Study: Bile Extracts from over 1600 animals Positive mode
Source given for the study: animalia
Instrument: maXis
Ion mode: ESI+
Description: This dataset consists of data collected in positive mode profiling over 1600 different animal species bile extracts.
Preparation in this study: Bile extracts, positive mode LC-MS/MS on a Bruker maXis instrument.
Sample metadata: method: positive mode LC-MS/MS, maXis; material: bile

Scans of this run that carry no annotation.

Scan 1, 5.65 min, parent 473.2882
473.2874(1.000) | 471.3070(0.244) | 439.3081(0.092) | 422.3340(0.104) | 421.3125(0.068) | 253.1981(0.095) | 251.1790(0.116) | 251.1279(0.071) | 245.0865(0.068) | 227.1776(0.082) | 223.1541(0.064) | 213.1677(0.086) | 198.1457(0.065) | 197.1255(0.107) | 185.1341(0.143) | 173.1377(0.065) | 157.0987(0.106) | 145.0833(0.075)

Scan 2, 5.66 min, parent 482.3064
464.2847(0.113) | 463.2839(0.118) | 429.2837(0.091) | 383.3290(0.120) | 255.2060(0.155) | 227.1790(0.110) | 213.1610(0.157) | 201.1667(0.089) | 199.1490(0.155) | 184.0753(1.000) | 161.1354(0.089) | 147.1155(0.089) | 145.1057(0.169) | 143.0842(0.100) | 133.1047(0.114) | 126.0202(0.163) | 119.0941(0.105) | 104.1090(0.100)

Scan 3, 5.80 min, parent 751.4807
751.4810(1.000) | 681.4658(0.016) | 680.4637(0.057) | 680.2899(0.007) | 679.4642(0.142) | 679.3439(0.012) | 621.4004(0.006) | 518.3307(0.007) | 485.3135(0.006) | 445.2910(0.007) | 443.3113(0.012) | 367.3027(0.007) | 357.2245(0.007) | 329.1949(0.011) | 300.1298(0.007) | 299.1123(0.007) | 184.0723(0.016) | 147.1043(0.006)

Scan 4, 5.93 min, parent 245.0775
234.0425(0.190) | 231.9828(0.154) | 230.9753(1.000) | 212.9656(0.647) | 211.0441(0.156) | 210.0315(0.212) | 205.0411(0.640) | 195.9499(0.145) | 194.9554(0.734) | 190.9615(0.376) | 187.0303(0.154) | 187.0137(0.157) | 169.0116(0.172) | 156.9606(0.250) | 151.0580(0.132) | 120.9371(0.514) | 118.9221(0.239) | 102.9278(0.707)

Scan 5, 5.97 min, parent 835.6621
530.1040(0.043) | 529.5988(0.068) | 527.0992(0.033) | 519.5947(0.030) | 519.0925(0.105) | 518.5933(0.313) | 518.0922(0.479) | 512.0934(0.042) | 511.0869(0.032) | 510.5913(0.055) | 510.0898(0.221) | 509.5881(0.653) | 509.0862(1.000) | 373.0666(0.243) | 365.0638(0.034) | 364.0612(0.356) | 355.0560(0.090) | 346.0525(0.041)

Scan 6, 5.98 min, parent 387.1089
349.0590(0.027) | 343.0249(0.027) | 329.0811(0.022) | 328.0807(0.179) | 327.0767(1.000) | 251.0465(0.083) | 233.0357(0.151) | 229.1003(0.043) | 228.0927(0.032) | 215.0258(0.022) | 153.0716(0.082) | 152.0630(0.039)

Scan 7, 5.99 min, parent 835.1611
832.5085(0.047) | 831.5039(0.046) | 530.1015(0.046) | 529.6032(0.099) | 519.0951(0.136) | 518.5938(0.344) | 518.0911(0.558) | 512.1049(0.033) | 510.5922(0.052) | 510.0859(0.188) | 509.5860(0.660) | 509.0878(1.000) | 373.0640(0.291) | 365.0691(0.042) | 364.0608(0.406) | 355.0547(0.114) | 346.0435(0.032) | 327.0775(0.066)

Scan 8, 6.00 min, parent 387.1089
349.0580(0.052) | 343.0255(0.040) | 329.0804(0.021) | 328.0796(0.194) | 327.0762(1.000) | 251.0452(0.096) | 248.9843(0.031) | 234.0403(0.021) | 233.0370(0.164) | 229.1001(0.042) | 228.0926(0.032) | 215.0247(0.024) | 153.0699(0.086) | 152.0628(0.047)

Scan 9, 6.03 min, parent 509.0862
509.0807(0.053) | 401.0477(0.098) | 373.0692(0.080) | 373.0471(0.082) | 364.0594(0.111) | 355.0626(0.151) | 346.0534(0.209) | 344.0309(0.049) | 343.0282(0.132) | 327.0781(0.292) | 325.0121(0.127) | 264.2622(0.068) | 246.0544(0.047) | 233.0305(0.049) | 185.0766(0.050) | 184.0724(1.000) | 165.0861(0.044) | 126.0227(0.051)

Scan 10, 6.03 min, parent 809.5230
809.5224(1.000) | 738.5031(0.042) | 737.5018(0.052) | 505.3170(0.017) | 488.3117(0.043) | 487.3348(0.207) | 487.3067(0.240) | 485.3203(0.054) | 485.2642(0.025) | 450.2657(0.052) | 411.3130(0.031) | 350.0523(0.016) | 349.0576(0.104) | 339.2863(0.027) | 328.0780(0.060) | 327.0742(0.170) | 325.2545(0.038) | 184.0748(0.051)

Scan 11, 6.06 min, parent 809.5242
809.5229(1.000) | 738.5107(0.065) | 737.4858(0.068) | 505.3006(0.030) | 488.3178(0.061) | 487.3320(0.211) | 487.3029(0.221) | 486.3221(0.052) | 485.3266(0.095) | 485.2716(0.033) | 450.2641(0.050) | 350.0599(0.042) | 349.0554(0.184) | 328.0745(0.077) | 327.0750(0.203) | 327.0205(0.032) | 325.2447(0.035) | 184.0729(0.062)

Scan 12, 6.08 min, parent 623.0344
623.0336(1.000) | 558.0098(0.460) | 541.0046(0.187) | 540.0046(0.984) | 477.9853(0.445) | 475.9945(0.297) | 455.9834(0.254) | 415.9731(0.189) | 413.9804(0.190) | 395.9601(0.082) | 393.9703(0.161) | 353.9551(0.073) | 349.0583(0.086) | 331.9545(0.146) | 327.0812(0.121) | 300.1313(0.085) | 299.1243(0.549) | 289.9374(0.069)

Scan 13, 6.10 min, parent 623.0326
623.0286(0.847) | 558.0165(0.310) | 541.0097(0.098) | 540.0071(1.000) | 477.9899(0.330) | 475.9923(0.290) | 455.9860(0.229) | 415.9654(0.173) | 413.9777(0.155) | 393.9690(0.197) | 353.9518(0.092) | 351.9556(0.086) | 349.0592(0.081) | 331.9545(0.091) | 327.0803(0.163) | 300.1291(0.082) | 299.1234(0.486) | 289.9369(0.077)

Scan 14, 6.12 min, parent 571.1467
542.7108(0.039) | 534.1725(0.035) | 446.2689(0.039) | 445.2710(0.040) | 383.0469(0.034) | 350.0556(0.083) | 349.0588(0.450) | 327.0664(0.083) | 264.0836(0.036) | 263.0930(0.035) | 246.0830(0.163) | 245.0795(1.000) | 243.1279(0.074) | 184.0726(0.590) | 175.1418(0.036) | 171.1051(0.039) | 142.9408(0.041) | 135.0020(0.045)

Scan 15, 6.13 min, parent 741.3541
433.2907(0.035) | 417.2893(0.070) | 416.2839(0.318) | 415.2806(1.000) | 367.0752(0.023) | 350.0627(0.114) | 349.0593(0.619) | 327.0784(0.031)

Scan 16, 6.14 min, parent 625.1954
623.0308(0.320) | 622.0280(1.000) | 558.0089(0.045) | 541.0152(0.070) | 540.0086(0.181) | 477.9909(0.071) | 476.0000(0.073) | 455.9902(0.038) | 415.9698(0.038) | 413.9792(0.035) | 393.9695(0.041) | 351.9608(0.026) | 349.0619(0.024) | 331.9576(0.039) | 300.1309(0.041) | 299.1236(0.153) | 269.9385(0.023) | 245.0740(0.065)

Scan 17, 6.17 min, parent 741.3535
739.3351(0.070) | 738.3510(0.114) | 544.2556(0.069) | 456.3000(0.062) | 419.2261(0.056) | 417.2881(0.097) | 417.2185(0.078) | 416.2808(0.308) | 415.2803(1.000) | 415.2078(0.085) | 413.2704(0.110) | 400.2859(0.080) | 382.2976(0.064) | 381.3161(0.174) | 381.2799(0.081) | 350.0649(0.136) | 349.0595(0.626) | 203.1850(0.085)

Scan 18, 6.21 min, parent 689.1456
381.0887(0.041) | 367.0721(0.054) | 366.1356(0.040) | 365.1355(0.294) | 364.0760(0.174) | 363.0729(1.000) | 351.0618(0.025) | 350.0587(0.130) | 349.0574(0.751) | 343.0974(0.024) | 328.0800(0.027) | 327.0732(0.021)

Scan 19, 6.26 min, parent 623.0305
623.0334(0.961) | 558.0225(0.357) | 541.0071(0.107) | 540.0055(1.000) | 478.9907(0.075) | 477.9876(0.427) | 475.9919(0.200) | 457.9854(0.068) | 455.9799(0.212) | 415.9738(0.231) | 413.9786(0.176) | 393.9638(0.254) | 352.9428(0.076) | 351.9630(0.090) | 331.9520(0.132) | 290.9262(0.077) | 289.9452(0.128) | 269.9399(0.065)

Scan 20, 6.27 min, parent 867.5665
867.5671(1.000) | 796.5660(0.017) | 796.5104(0.019) | 795.5577(0.040) | 795.5176(0.035) | 544.2679(0.033) | 542.2546(0.023) | 541.2292(0.031) | 535.3341(0.019) | 502.2707(0.028) | 413.2531(0.020) | 388.2589(0.017) | 349.0396(0.027) | 327.0838(0.033) | 184.0485(0.019) | 142.9426(0.057) | 137.0759(0.017) | 131.0751(0.023)

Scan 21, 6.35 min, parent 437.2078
427.0693(0.228) | 410.1901(0.084) | 409.1883(0.258) | 389.0212(0.121) | 371.0046(0.161) | 353.1272(0.401) | 315.0756(0.539) | 298.0650(0.136) | 297.0633(1.000) | 283.0870(0.096) | 279.0521(0.095) | 271.0845(0.225) | 259.0121(0.157) | 251.0735(0.086) | 241.0002(0.286) | 223.0470(0.151) | 204.0204(0.112) | 195.0141(0.401)

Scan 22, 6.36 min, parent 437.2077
427.2007(0.093) | 427.0694(0.153) | 410.1923(0.073) | 409.1879(0.272) | 389.0190(0.089) | 371.0085(0.180) | 353.1279(0.363) | 315.0729(0.393) | 298.0644(0.101) | 297.0630(1.000) | 283.0840(0.093) | 279.0525(0.099) | 271.0839(0.201) | 259.0139(0.139) | 241.0022(0.302) | 223.0455(0.122) | 204.0186(0.094) | 195.0143(0.280)

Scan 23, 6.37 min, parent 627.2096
350.0605(0.026) | 349.0576(0.131) | 302.1444(0.177) | 301.1390(1.000)

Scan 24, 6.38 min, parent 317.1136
315.0793(0.259) | 298.0629(0.101) | 297.0645(0.545) | 297.0213(0.074) | 294.0970(0.087) | 283.0837(0.087) | 279.0452(0.085) | 272.0914(0.168) | 271.0851(1.000) | 259.0133(0.210) | 253.0753(0.199) | 241.0033(0.362) | 215.0229(0.125) | 195.0141(0.090) | 181.0179(0.071) | 167.0617(0.144) | 149.0490(0.108) | 149.0230(0.119)

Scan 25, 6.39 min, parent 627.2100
349.0575(0.138) | 303.1442(0.022) | 302.1442(0.155) | 301.1395(1.000)

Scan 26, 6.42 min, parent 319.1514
315.0757(0.219) | 298.0599(0.074) | 297.0650(0.549) | 294.1014(0.084) | 289.0967(0.119) | 283.0930(0.066) | 283.0656(0.064) | 272.0894(0.197) | 271.0847(1.000) | 259.0111(0.091) | 253.0779(0.260) | 241.0035(0.433) | 217.0536(0.074) | 215.0218(0.229) | 204.9791(0.117) | 204.0128(0.085) | 199.0314(0.062) | 167.0618(0.174)

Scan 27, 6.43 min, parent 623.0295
623.0291(0.842) | 558.0160(0.373) | 541.0016(0.095) | 540.0050(1.000) | 539.9121(0.071) | 477.9872(0.331) | 475.9936(0.171) | 455.9825(0.174) | 415.9739(0.139) | 413.9761(0.111) | 393.9694(0.217) | 351.9604(0.067) | 349.0576(0.120) | 331.9553(0.147) | 328.0789(0.073) | 327.0767(0.334) | 301.1399(0.976) | 149.0273(0.135)

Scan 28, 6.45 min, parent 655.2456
653.3919(0.338) | 653.2628(0.030) | 595.3708(0.024) | 567.2764(0.025) | 378.0920(0.055) | 377.0887(0.242) | 375.2433(0.046) | 331.2274(0.023) | 327.0750(0.046) | 303.1425(0.021) | 302.1454(0.172) | 301.1397(1.000) | 184.0771(0.025)

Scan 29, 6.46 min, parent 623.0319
623.0319(0.843) | 558.0130(0.239) | 541.0121(0.114) | 540.0058(0.899) | 478.9832(0.066) | 477.9897(0.293) | 475.9960(0.241) | 455.9878(0.217) | 415.9727(0.179) | 413.9789(0.189) | 393.9691(0.231) | 351.9608(0.093) | 349.0580(0.178) | 331.9519(0.100) | 327.0765(0.328) | 301.1395(1.000) | 289.9447(0.063) | 149.0221(0.083)

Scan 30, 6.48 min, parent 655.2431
653.3838(1.000) | 652.4005(0.049) | 595.3764(0.089) | 378.0981(0.038) | 377.2238(0.045) | 377.0886(0.273) | 376.2626(0.038) | 375.2485(0.317) | 341.1728(0.044) | 331.2260(0.062) | 328.0710(0.044) | 327.0808(0.107) | 302.1350(0.150) | 301.1418(0.873) | 245.0860(0.040) | 184.0726(0.092) | 149.0206(0.055) | 104.0950(0.039)
